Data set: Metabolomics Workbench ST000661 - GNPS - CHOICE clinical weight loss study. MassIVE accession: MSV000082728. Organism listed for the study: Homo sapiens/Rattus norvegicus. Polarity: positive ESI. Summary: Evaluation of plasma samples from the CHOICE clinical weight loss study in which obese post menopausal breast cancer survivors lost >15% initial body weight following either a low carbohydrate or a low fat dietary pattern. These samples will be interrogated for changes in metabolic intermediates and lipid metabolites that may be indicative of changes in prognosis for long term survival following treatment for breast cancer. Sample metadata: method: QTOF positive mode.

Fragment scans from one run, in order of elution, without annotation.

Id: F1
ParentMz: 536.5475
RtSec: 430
MZ: [69.073, 253.269, 254.280, 264.269, 265.274, 266.276, 266.304, 272.277, 282.282, 283.286, 284.286, 506.521, 517.503, 518.518]
I: [2, 9, 8, 55, 100, 54, 7, 11, 14, 21, 15, 14, 4, 21]

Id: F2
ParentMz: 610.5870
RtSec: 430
MZ: [59.065, 59.075, 264.266, 312.257, 339.283, 369.349, 575.486, 575.504, 592.550, 592.571, 610.590]
I: [15, 5, 8, 9, 11, 10, 4, 32, 3, 12, 100]

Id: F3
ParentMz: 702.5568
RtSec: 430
MZ: [266.284, 279.268, 311.273, 313.276, 339.290, 339.313, 363.113, 364.262, 390.278, 392.294, 462.302, 561.508, 561.524, 684.534]
I: [4, 4, 6, 32, 100, 8, 5, 66, 19, 6, 7, 11, 20, 6]

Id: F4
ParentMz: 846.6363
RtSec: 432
MZ: [125.001, 184.074, 786.099, 787.553, 788.616, 843.954, 846.638]
I: [1, 30, 1, 1, 62, 1, 100]

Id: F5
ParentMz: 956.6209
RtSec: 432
MZ: [184.073, 762.602, 956.629]
I: [10, 100, 21]

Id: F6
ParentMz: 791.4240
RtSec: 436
MZ: [86.098, 125.001, 184.074, 185.077, 186.077, 187.081, 337.278, 606.556, 788.114]
I: [2, 4, 100, 32, 21, 4, 6, 3, 3]

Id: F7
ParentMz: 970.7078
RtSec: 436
MZ: [184.073, 262.256, 264.269, 579.536, 610.586, 628.602, 646.615, 650.581, 774.571, 776.618, 790.657, 952.699, 952.757, 970.720]
I: [6, 11, 8, 16, 15, 100, 10, 24, 8, 5, 7, 84, 4, 92]

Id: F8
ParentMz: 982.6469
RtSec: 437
MZ: [184.074, 788.614, 982.643]
I: [11, 100, 24]

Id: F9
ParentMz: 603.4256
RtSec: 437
MZ: [223.049, 279.115, 585.580]
I: [13, 100, 62]

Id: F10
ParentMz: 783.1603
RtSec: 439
MZ: [184.074, 361.282]
I: [100, 24]

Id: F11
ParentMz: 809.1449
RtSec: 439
MZ: [86.099, 146.984, 184.074, 624.558, 625.558, 625.576, 748.539, 749.535, 749.565, 749.592, 784.636, 807.637]
I: [2, 24, 78, 37, 37, 47, 20, 7, 100, 68, 7, 48]

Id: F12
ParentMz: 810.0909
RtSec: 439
MZ: [184.075, 616.164, 616.182, 625.580, 626.576, 626.610, 627.511, 750.563, 750.610, 751.521, 785.624, 785.648, 807.622]
I: [100, 7, 16, 9, 62, 9, 18, 75, 68, 15, 15, 15, 42]

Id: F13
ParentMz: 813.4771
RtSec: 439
MZ: [124.999, 184.074, 185.076, 186.079, 628.548, 794.663, 795.665, 811.104]
I: [5, 100, 26, 9, 2, 3, 3, 3]

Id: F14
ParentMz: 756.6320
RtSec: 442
MZ: [184.075, 236.237, 252.270, 264.269, 282.278, 338.277, 546.556, 558.561, 560.567, 576.569, 594.579, 615.562, 738.620, 756.629]
I: [7, 12, 2, 16, 3, 2, 2, 17, 2, 37, 7, 21, 100, 55]

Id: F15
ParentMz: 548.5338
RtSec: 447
MZ: [224.233, 236.238, 254.248, 264.270, 282.280, 530.542, 548.540]
I: [3, 36, 14, 15, 4, 18, 100]

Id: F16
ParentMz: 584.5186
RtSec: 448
MZ: [57.076, 121.101, 229.211, 239.237, 262.255, 285.241, 311.258, 313.275, 339.288, 549.484, 567.494, 567.529]
I: [2, 2, 2, 3, 2, 17, 22, 25, 15, 100, 3, 10]

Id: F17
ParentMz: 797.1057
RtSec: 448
MZ: [184.076, 427.014, 572.580, 603.036, 612.540, 612.567, 613.568, 736.554, 736.587, 736.602, 737.561, 737.617, 738.583, 797.102]
I: [37, 4, 7, 34, 5, 100, 52, 56, 10, 13, 60, 5, 5, 10]

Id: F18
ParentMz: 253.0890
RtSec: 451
MZ: [59.064, 88.938, 114.953, 116.969, 134.979, 152.990, 195.036, 253.089]
I: [49, 3, 4, 76, 7, 3, 100, 12]

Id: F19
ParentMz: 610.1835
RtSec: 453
MZ: [73.050, 147.063, 221.084, 266.998, 281.054, 285.019, 355.069, 371.096, 400.982, 415.034, 489.050, 489.080, 577.138, 610.181]
I: [1, 3, 10, 12, 11, 3, 49, 2, 7, 4, 3, 1, 1, 100]

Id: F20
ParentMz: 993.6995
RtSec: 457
MZ: [184.072, 304.023, 781.679, 797.130, 798.664, 799.663, 830.528, 874.566, 911.661, 933.607, 933.635]
I: [9, 2, 1, 2, 2, 100, 4, 1, 3, 7, 27]

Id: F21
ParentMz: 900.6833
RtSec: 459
MZ: [86.100, 166.064, 184.073, 185.075, 602.351, 602.385, 874.653, 900.677]
I: [1, 1, 22, 1, 4, 1, 1, 100]

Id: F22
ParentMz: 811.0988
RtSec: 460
MZ: [146.987, 184.076, 626.584, 626.617, 627.579, 750.574, 751.582]
I: [3, 12, 100, 7, 100, 69, 89]

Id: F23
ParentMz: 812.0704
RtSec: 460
MZ: [86.102, 184.072, 264.287, 626.569, 627.585, 628.593, 751.551, 751.582, 752.584, 787.667, 788.667, 809.676]
I: [8, 87, 9, 41, 27, 34, 10, 25, 100, 8, 20, 62]

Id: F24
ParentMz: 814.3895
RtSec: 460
MZ: [86.100, 125.000, 184.074, 185.076, 795.688, 796.693, 811.084, 811.114, 812.100, 812.150]
I: [2, 4, 100, 9, 4, 3, 2, 3, 2, 2]

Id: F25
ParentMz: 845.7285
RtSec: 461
MZ: [184.073, 652.599, 769.672, 776.588, 786.559, 787.592, 787.668, 835.654, 835.675, 845.716]
I: [21, 8, 1, 10, 2, 1, 100, 2, 4, 27]

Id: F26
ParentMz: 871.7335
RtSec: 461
MZ: [184.074, 812.538, 813.682, 871.740]
I: [27, 2, 100, 8]

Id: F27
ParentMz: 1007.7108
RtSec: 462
MZ: [184.074, 795.680, 813.683, 1007.714]
I: [15, 1, 100, 22]

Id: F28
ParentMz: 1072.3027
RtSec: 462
MZ: [184.074, 281.047, 341.016, 355.068, 371.103, 415.042, 429.080, 429.107, 445.121, 503.108, 519.140, 1037.261, 1037.294, 1072.307]
I: [3, 3, 4, 25, 21, 4, 10, 3, 15, 8, 6, 7, 7, 100]

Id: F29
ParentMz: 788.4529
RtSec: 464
MZ: [125.000, 184.074, 185.077, 770.659, 786.167]
I: [3, 100, 13, 4, 4]

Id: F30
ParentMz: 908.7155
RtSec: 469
MZ: [184.072, 811.618, 835.673, 848.015, 850.667, 900.652]
I: [11, 3, 1, 2, 100, 1]

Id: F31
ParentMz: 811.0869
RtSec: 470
MZ: [183.885, 184.074, 264.268, 278.287, 612.603, 612.650, 614.628, 617.168, 630.620, 751.551, 792.673, 801.677, 808.117, 811.089]
I: [6, 89, 38, 5, 19, 5, 5, 8, 55, 11, 100, 30, 12, 3]

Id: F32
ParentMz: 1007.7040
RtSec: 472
MZ: [184.074, 795.674, 813.682, 876.688, 1007.711]
I: [17, 2, 100, 3, 26]

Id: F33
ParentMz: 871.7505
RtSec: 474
MZ: [184.073, 795.675, 811.659, 812.557, 812.612, 813.610, 813.683]
I: [21, 2, 1, 3, 2, 2, 100]

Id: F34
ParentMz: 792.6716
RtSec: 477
MZ: [184.074, 186.080, 252.268, 262.251, 264.268, 282.278, 495.364, 521.390, 600.609, 607.567, 612.606, 614.623, 630.617, 792.670]
I: [4, 1, 1, 2, 12, 1, 1, 1, 1, 1, 7, 2, 3, 100]

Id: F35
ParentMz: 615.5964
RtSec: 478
MZ: [312.284, 313.274, 314.277, 315.280, 316.284, 339.290, 340.294, 341.296, 342.299, 577.520, 578.523, 579.527, 580.527, 598.540]
I: [2, 21, 20, 19, 9, 21, 19, 25, 13, 12, 7, 6, 100, 6]

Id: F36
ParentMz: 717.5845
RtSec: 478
MZ: [162.945, 184.077, 184.094, 257.249, 313.276, 339.289, 411.311, 420.324, 420.365, 542.319, 601.395, 657.447, 715.264, 717.581]
I: [2, 2, 2, 3, 3, 5, 6, 10, 1, 7, 2, 5, 2, 100]

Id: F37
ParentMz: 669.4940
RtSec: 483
MZ: [163.114, 228.129, 403.196, 427.395, 643.515, 667.352, 667.477, 669.497]
I: [7, 1, 1, 9, 8, 2, 2, 100]

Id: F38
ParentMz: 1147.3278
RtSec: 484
MZ: [281.052, 341.018, 342.017, 355.071, 356.072, 371.100, 372.100, 429.088, 430.092, 445.121, 446.123, 503.110, 1112.290, 1147.329]
I: [3, 2, 2, 9, 3, 12, 3, 5, 4, 7, 4, 3, 11, 100]

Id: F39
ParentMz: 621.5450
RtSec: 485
MZ: [247.238, 250.237, 262.252, 263.257, 265.253, 280.264, 339.289, 427.012, 524.337, 585.589, 603.536, 603.589, 603.642, 621.541]
I: [3, 3, 36, 25, 4, 3, 42, 4, 3, 5, 65, 100, 5, 55]

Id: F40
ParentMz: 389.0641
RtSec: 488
MZ: [116.969, 134.980, 152.989, 195.036, 329.006, 371.056, 389.066]
I: [34, 4, 2, 100, 2, 19, 6]

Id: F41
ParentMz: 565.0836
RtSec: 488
MZ: [116.971, 152.989, 195.036, 237.085, 268.945, 310.994, 329.005, 369.889, 371.054]
I: [7, 1, 34, 2, 4, 5, 14, 5, 100]

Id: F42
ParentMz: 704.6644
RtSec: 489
MZ: [59.067, 184.072, 185.079, 704.663]
I: [38, 43, 19, 100]

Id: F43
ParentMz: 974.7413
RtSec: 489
MZ: [184.074, 264.272, 614.617, 614.640, 632.630, 650.654, 902.700, 902.749, 914.683, 914.720, 956.729, 956.762, 974.735]
I: [41, 16, 5, 22, 100, 23, 25, 14, 12, 4, 65, 47, 54]

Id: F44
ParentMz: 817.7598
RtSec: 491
MZ: [125.001, 184.074, 185.077, 186.078, 799.695, 815.113, 815.696]
I: [3, 100, 33, 12, 7, 7, 2]

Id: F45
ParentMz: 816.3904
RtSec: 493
MZ: [86.099, 124.999, 184.074, 185.077, 604.019, 797.674, 797.696, 798.679, 813.100, 813.134, 814.108, 814.150, 814.749]
I: [2, 5, 100, 8, 2, 2, 4, 5, 1, 2, 7, 1, 3]

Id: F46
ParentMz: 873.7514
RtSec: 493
MZ: [184.074, 814.580, 815.697, 873.744]
I: [19, 3, 100, 14]

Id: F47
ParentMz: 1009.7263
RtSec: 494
MZ: [184.074, 815.699, 1009.727]
I: [13, 100, 26]

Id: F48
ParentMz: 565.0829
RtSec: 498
MZ: [116.969, 195.036, 268.950, 295.002, 310.997, 329.007, 353.044, 371.054, 565.080]
I: [3, 27, 3, 1, 5, 13, 3, 100, 9]

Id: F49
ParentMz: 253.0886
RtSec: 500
MZ: [59.065, 88.941, 114.953, 116.969, 134.980, 152.990, 195.036, 253.088]
I: [43, 3, 3, 78, 6, 4, 100, 10]

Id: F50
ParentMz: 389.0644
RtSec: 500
MZ: [116.969, 134.979, 152.989, 195.037, 329.006, 371.053, 389.065]
I: [35, 5, 2, 100, 1, 19, 5]

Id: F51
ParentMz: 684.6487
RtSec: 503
MZ: [60.049, 280.266, 281.246, 368.382, 630.625, 648.618, 648.636, 656.575, 666.632, 666.675, 684.644]
I: [1, 6, 3, 1, 5, 17, 5, 5, 29, 6, 100]

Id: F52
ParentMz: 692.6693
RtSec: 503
MZ: [59.063, 59.071, 280.265, 454.430, 616.611, 692.663]
I: [14, 2, 9, 9, 10, 100]

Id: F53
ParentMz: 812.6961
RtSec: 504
MZ: [184.073, 252.270, 264.268, 282.279, 602.620, 614.622, 616.635, 632.631, 650.648, 671.630, 794.684, 794.755, 812.689]
I: [3, 2, 24, 2, 2, 11, 2, 45, 6, 2, 100, 1, 53]

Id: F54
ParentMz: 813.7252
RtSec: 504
MZ: [184.074, 264.268, 265.271, 282.279, 603.622, 615.623, 619.529, 632.632, 633.634, 651.647, 672.630, 794.695, 795.685, 811.124]
I: [30, 16, 9, 2, 2, 13, 2, 8, 39, 5, 2, 2, 100, 2]

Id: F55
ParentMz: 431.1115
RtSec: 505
MZ: [116.969, 134.979, 152.990, 195.036, 237.083, 431.113]
I: [19, 3, 1, 61, 100, 5]

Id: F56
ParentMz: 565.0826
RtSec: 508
MZ: [116.968, 195.036, 268.947, 310.997, 329.008, 329.035, 353.042, 371.054, 565.084]
I: [3, 26, 2, 6, 15, 1, 3, 100, 7]

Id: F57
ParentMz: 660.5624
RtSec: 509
MZ: [642.611, 660.567]
I: [13, 100]

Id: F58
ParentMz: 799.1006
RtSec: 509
MZ: [217.018, 393.034, 411.047, 484.942, 587.051, 605.074, 781.082, 799.104]
I: [48, 3, 100, 3, 12, 39, 11, 21]

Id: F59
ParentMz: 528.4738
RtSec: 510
MZ: [100.112, 165.090, 177.087, 429.377, 528.474]
I: [15, 100, 5, 24, 86]

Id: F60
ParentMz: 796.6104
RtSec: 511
MZ: [184.074, 737.526, 745.501, 745.532, 747.474]
I: [100, 27, 7, 13, 7]

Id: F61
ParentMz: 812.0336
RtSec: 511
MZ: [184.075, 339.876, 441.984, 515.904, 531.894, 533.907, 575.965, 618.003, 812.028]
I: [4, 2, 15, 8, 3, 4, 4, 100, 15]

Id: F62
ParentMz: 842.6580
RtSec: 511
MZ: [116.968, 184.074, 185.086, 195.036, 630.635, 743.269, 782.462, 783.516, 784.573]
I: [8, 20, 2, 100, 4, 1, 4, 2, 1]

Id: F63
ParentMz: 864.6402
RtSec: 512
MZ: [184.068, 184.089, 217.018, 670.607, 782.557, 805.649, 806.577, 864.644]
I: [1, 1, 8, 100, 2, 1, 5, 46]

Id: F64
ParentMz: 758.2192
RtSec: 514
MZ: [147.066, 207.032, 221.084, 266.999, 281.051, 299.059, 326.966, 341.017, 355.070, 415.034, 429.089, 475.005, 503.107, 758.221]
I: [2, 1, 3, 1, 18, 1, 1, 8, 5, 5, 9, 1, 12, 100]

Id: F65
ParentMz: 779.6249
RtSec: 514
MZ: [59.065, 221.047, 222.050, 281.049, 351.186, 473.318, 474.330, 490.312, 594.548, 726.614, 744.618, 744.686, 761.664, 762.636]
I: [17, 19, 10, 11, 5, 6, 23, 5, 4, 22, 100, 5, 5, 8]

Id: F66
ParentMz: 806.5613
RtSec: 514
MZ: [184.073, 533.420, 612.620, 623.499, 681.305, 718.477, 721.477, 743.445, 746.585, 747.490, 804.058, 806.567]
I: [16, 1, 3, 2, 1, 1, 1, 1, 4, 4, 1, 100]

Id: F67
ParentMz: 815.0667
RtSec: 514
MZ: [184.073, 232.983, 324.908, 427.012, 445.021, 516.928, 560.973, 601.147, 603.029, 607.017, 621.040, 796.846, 797.058, 815.069]
I: [4, 3, 4, 55, 4, 1, 1, 2, 100, 1, 95, 1, 66, 46]

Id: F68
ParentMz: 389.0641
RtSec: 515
MZ: [114.953, 116.969, 134.979, 152.989, 195.036, 329.007, 371.054, 389.064]
I: [1, 34, 5, 3, 100, 1, 17, 5]

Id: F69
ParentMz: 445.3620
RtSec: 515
MZ: [116.969, 139.074, 146.875, 147.068, 195.033, 232.985, 341.016, 427.338, 429.089, 429.117]
I: [64, 30, 13, 6, 67, 8, 100, 21, 43, 32]

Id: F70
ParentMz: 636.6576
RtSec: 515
MZ: [264.268, 266.285, 278.284, 278.314, 282.279, 296.294, 340.362, 588.609, 600.609, 601.535, 618.618]
I: [10, 5, 32, 1, 2, 6, 1, 6, 9, 1, 100]

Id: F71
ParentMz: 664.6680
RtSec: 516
MZ: [59.064, 264.269, 279.285, 280.291, 496.269, 551.332, 552.340, 608.396, 629.536, 646.640, 646.674, 647.548, 647.688, 664.670]
I: [7, 11, 12, 4, 9, 5, 10, 10, 35, 71, 14, 8, 6, 100]

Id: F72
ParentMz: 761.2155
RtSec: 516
MZ: [184.073, 281.057, 282.051, 283.041, 284.051, 358.077, 429.086, 430.093, 506.095, 506.111, 567.033, 673.620, 761.220]
I: [10, 6, 7, 1, 1, 7, 6, 6, 3, 3, 12, 3, 100]

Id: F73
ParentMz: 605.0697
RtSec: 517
MZ: [217.018, 308.938, 393.041, 409.781, 411.046, 429.047, 502.963, 587.054, 587.086, 605.069]
I: [100, 1, 2, 1, 82, 2, 2, 10, 2, 20]

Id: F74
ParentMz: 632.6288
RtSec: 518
MZ: [250.247, 262.251, 263.257, 264.267, 264.291, 266.287, 281.266, 282.280, 284.299, 284.318, 366.379, 614.621, 614.660, 632.632]
I: [1, 4, 5, 2, 1, 13, 3, 2, 4, 2, 1, 20, 2, 100]

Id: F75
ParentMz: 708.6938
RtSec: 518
MZ: [59.063, 59.086, 184.077, 690.634, 691.469, 708.697]
I: [12, 4, 2, 5, 2, 100]

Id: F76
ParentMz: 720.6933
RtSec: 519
MZ: [59.064, 184.072, 184.093, 579.534, 720.701]
I: [8, 6, 1, 34, 100]

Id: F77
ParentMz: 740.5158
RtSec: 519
MZ: [59.064, 203.183, 282.281, 361.273, 573.180, 599.505, 658.608, 722.498, 740.510]
I: [6, 4, 100, 43, 13, 3, 48, 21, 32]

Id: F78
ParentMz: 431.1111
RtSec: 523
MZ: [116.969, 134.979, 152.991, 195.036, 236.975, 237.083, 431.108]
I: [19, 4, 3, 65, 1, 100, 8]

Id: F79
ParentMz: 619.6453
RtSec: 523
MZ: [238.254, 250.254, 251.256, 252.269, 253.271, 264.269, 265.271, 268.265, 269.265, 282.281, 283.281, 589.609, 601.611, 617.643]
I: [4, 41, 31, 10, 8, 100, 85, 4, 3, 17, 12, 8, 46, 5]

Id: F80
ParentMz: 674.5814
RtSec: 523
MZ: [674.383, 674.451, 674.583, 674.623, 674.644]
I: [7, 3, 100, 27, 17]

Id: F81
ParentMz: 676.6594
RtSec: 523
MZ: [184.074, 280.266, 310.314, 640.674, 658.634, 658.649, 658.709, 676.655]
I: [1, 3, 9, 2, 27, 62, 7, 100]

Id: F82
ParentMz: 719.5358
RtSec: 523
MZ: [719.440, 719.493, 719.534, 719.567, 719.601]
I: [10, 2, 100, 21, 4]

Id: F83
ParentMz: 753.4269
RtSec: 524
MZ: [340.008, 385.228, 455.015, 693.460, 753.427]
I: [2, 2, 1, 6, 100]

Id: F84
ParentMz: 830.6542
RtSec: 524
MZ: [116.970, 184.073, 195.036, 636.634, 647.492, 689.630, 723.328, 770.628, 771.490]
I: [5, 100, 98, 6, 7, 6, 6, 10, 9]

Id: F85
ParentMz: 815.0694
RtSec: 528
MZ: [184.070, 232.982, 324.905, 411.058, 425.672, 427.012, 445.013, 516.920, 601.130, 603.028, 621.038, 754.876, 797.057, 815.069]
I: [2, 2, 4, 2, 1, 55, 4, 2, 1, 100, 92, 2, 62, 40]

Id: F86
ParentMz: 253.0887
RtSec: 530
MZ: [59.064, 88.939, 114.953, 116.969, 134.978, 152.989, 195.036, 253.090]
I: [44, 2, 3, 78, 6, 3, 100, 9]

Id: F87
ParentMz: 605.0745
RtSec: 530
MZ: [217.018, 395.065, 411.046, 484.961, 544.996, 587.051, 605.069]
I: [100, 2, 96, 2, 2, 11, 15]

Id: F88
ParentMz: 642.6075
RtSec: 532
MZ: [165.091, 195.042, 266.292, 267.263, 313.292, 341.305, 341.334, 369.336, 605.647, 607.565, 625.570, 642.609]
I: [1, 2, 2, 1, 1, 27, 1, 2, 4, 100, 5, 56]

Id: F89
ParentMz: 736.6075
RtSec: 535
MZ: [179.002, 185.073, 194.993, 431.283, 431.304, 447.269, 683.554, 701.552, 701.579, 701.605, 719.514, 719.555, 719.592, 736.610]
I: [24, 3, 3, 30, 4, 6, 7, 16, 61, 6, 21, 4, 14, 100]

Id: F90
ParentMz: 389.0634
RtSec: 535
MZ: [116.969, 134.979, 152.989, 195.037, 329.008, 371.055, 389.066]
I: [35, 5, 3, 100, 2, 16, 5]

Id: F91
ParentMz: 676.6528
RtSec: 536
MZ: [135.116, 262.268, 264.271, 290.287, 292.302, 370.387, 640.647, 641.558, 658.645]
I: [2, 11, 22, 11, 6, 1, 13, 7, 100]
